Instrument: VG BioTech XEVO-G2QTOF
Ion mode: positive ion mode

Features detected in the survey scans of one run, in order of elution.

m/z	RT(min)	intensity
418.163	4.84	1.2e2
495.166	4.84	1.1e2
128.951	4.84	2.8e2
423.288	4.84	2.3e2
151.096	4.84	1.6e2
193.123	4.84	1.2e2
195.135	4.84	1.1e2
213.150	4.85	3.5e2
199.985	4.85	1.7e2
130.969	4.85	2.8e2
186.957	4.87	2.7e2
119.084	4.87	2.2e2
184.986	4.87	1.7e2
457.215	4.87	1.6e2
89.506	4.87	1.3e2
133.102	4.88	1.9e2
504.290	4.88	1.8e2
592.312	4.88	1.8e2
137.095	4.88	1.2e2
135.115	4.89	3.1e2
209.155	4.89	1.3e2
590.290	4.89	1.3e2
810.365	4.89	2.2e2
484.272	4.89	2.0e2
158.001	4.89	1.6e2
249.153	4.89	1.2e2
171.996	4.90	1.5e2
154.989	4.90	1.6e2
359.276	4.90	1.4e2
182.982	4.90	1.2e2
213.150	4.91	1.9e2
155.103	4.91	1.2e2
549.228	4.91	1.2e2
608.293	4.91	1.9e2
255.172	4.91	1.3e2
509.192	4.91	1.3e2
505.203	4.92	2.7e2
171.991	4.92	1.9e2
157.157	4.92	1.4e2
186.963	4.92	1.4e2
184.989	4.92	1.1e2
459.309	4.92	1.7e2
142.123	4.92	1.7e2
153.128	4.92	1.5e2
549.201	4.92	1.3e2
182.986	4.92	2.4e2
309.220	4.92	2.0e2
130.008	4.92	1.4e2
99.083	4.92	1.3e2
549.215	4.93	1.7e2
442.311	4.93	1.3e2
810.330	4.93	1.2e2
181.119	4.93	1.5e2
89.507	4.93	1.3e2
102.033	4.93	1.2e2
139.990	4.93	1.2e2
345.243	4.93	2.3e2
193.161	4.93	1.7e2
839.322	4.93	1.3e2
141.982	4.93	1.2e2
547.206	4.93	1.2e2
209.150	4.93	1.1e2
128.948	4.93	3.4e2
469.259	4.93	1.5e2
169.121	4.93	1.4e2
585.237	4.94	1.4e2
130.048	4.94	1.7e2
636.303	4.95	1.7e2
141.956	4.95	1.3e2
423.635	4.96	1.9e2
149.934	4.96	1.4e2
195.138	4.96	1.4e2
396.677	4.96	1.3e2
425.265	4.96	2.3e2
577.301	4.96	1.5e2
237.147	4.96	1.3e2
565.208	4.96	1.1e2
626.268	4.97	2.6e2
365.142	4.97	2.4e2
128.951	4.97	1.3e2
156.989	4.97	1.3e2
414.118	4.97	1.2e2
405.280	4.98	3.7e2
123.080	4.98	1.9e2
796.358	4.98	1.9e2
158.004	4.98	1.5e2
409.273	4.98	1.3e2
125.100	4.98	1.2e2
459.308	4.99	3.7e2
187.058	4.99	3.3e2
205.069	4.99	2.4e2
626.254	4.99	1.9e2
111.520	4.99	1.5e2
405.272	5.00	3.4e2
754.319	5.00	1.6e2
170.086	5.00	1.6e2
825.419	5.00	1.6e2
442.297	5.00	1.4e2
154.992	5.00	1.3e2
553.254	5.01	1.3e2
209.154	5.03	1.3e2
595.384	5.04	2.1e2
647.302	5.04	1.6e2
236.139	5.04	1.3e2
199.989	5.04	1.3e2
757.460	5.04	2.2e2
133.101	5.04	1.3e2
249.150	5.04	1.2e2
139.988	5.04	2.0e2
182.985	5.04	1.8e2
224.164	5.05	1.8e2
193.120	5.05	1.1e2
647.311	5.05	3.5e2
811.333	5.05	1.6e2
479.229	5.05	1.4e2
102.033	5.05	1.2e2
677.345	5.05	1.2e2
665.315	5.05	1.9e2
583.222	5.05	1.7e2
812.367	5.05	1.3e2
207.678	5.05	1.2e2
171.993	5.06	2.3e2
171.149	5.06	2.0e2
130.047	5.06	1.8e2
191.142	5.06	1.4e2
147.929	5.06	1.4e2
757.448	5.06	2.4e2
552.236	5.06	2.4e2
254.155	5.06	1.2e2
433.352	5.06	2.1e2
509.183	5.06	1.6e2
188.955	5.06	1.5e2
195.134	5.06	1.2e2
590.286	5.06	2.2e2
608.284	5.06	2.1e2
153.128	5.07	1.8e2
223.990	5.07	1.1e2
535.230	5.07	2.2e2
739.345	5.07	2.1e2
199.988	5.07	1.9e2
154.988	5.07	1.5e2
125.097	5.07	1.4e2
423.276	5.07	1.3e2
142.123	5.07	1.1e2
432.345	5.07	2.7e2
592.295	5.07	1.2e2
156.989	5.07	1.2e2
208.176	5.08	1.2e2
197.121	5.08	1.1e2
128.947	5.08	2.6e2
171.996	5.08	2.0e2
181.123	5.08	1.7e2
676.345	5.08	1.3e2
158.000	5.08	1.8e2
794.349	5.08	1.4e2
184.985	5.08	1.5e2
149.930	5.08	1.3e2
128.950	5.09	3.0e2
568.226	5.09	2.0e2
163.038	5.09	1.3e2
267.153	5.09	1.2e2
469.252	5.09	1.2e2
675.346	5.09	2.3e2
169.974	5.09	2.1e2
139.108	5.09	2.0e2
237.131	5.09	1.8e2
195.136	5.09	1.7e2
254.157	5.10	3.0e2
590.278	5.10	2.9e2
632.218	5.10	2.1e2
139.987	5.10	1.4e2
156.964	5.10	1.4e2
308.093	5.10	1.3e2
209.154	5.10	1.2e2
186.983	5.10	1.2e2
186.956	5.10	3.3e2
89.506	5.10	2.2e2
569.231	5.10	1.9e2
225.112	5.10	1.4e2
567.238	5.10	2.8e2
549.228	5.10	1.9e2
810.356	5.10	1.9e2
211.135	5.10	1.6e2
169.120	5.10	1.2e2
90.506	5.11	1.6e2
611.386	5.11	1.5e2
469.262	5.11	1.3e2
171.144	5.11	1.9e2
199.986	5.11	1.4e2
255.160	5.12	1.4e2
182.986	5.12	1.3e2
254.147	5.12	1.5e2
190.955	5.12	1.5e2
143.104	5.12	1.2e2
237.126	5.12	2.4e2
611.376	5.12	1.6e2
449.326	5.12	3.1e2
171.992	5.12	3.0e2
182.982	5.12	1.7e2
154.990	5.13	3.4e2
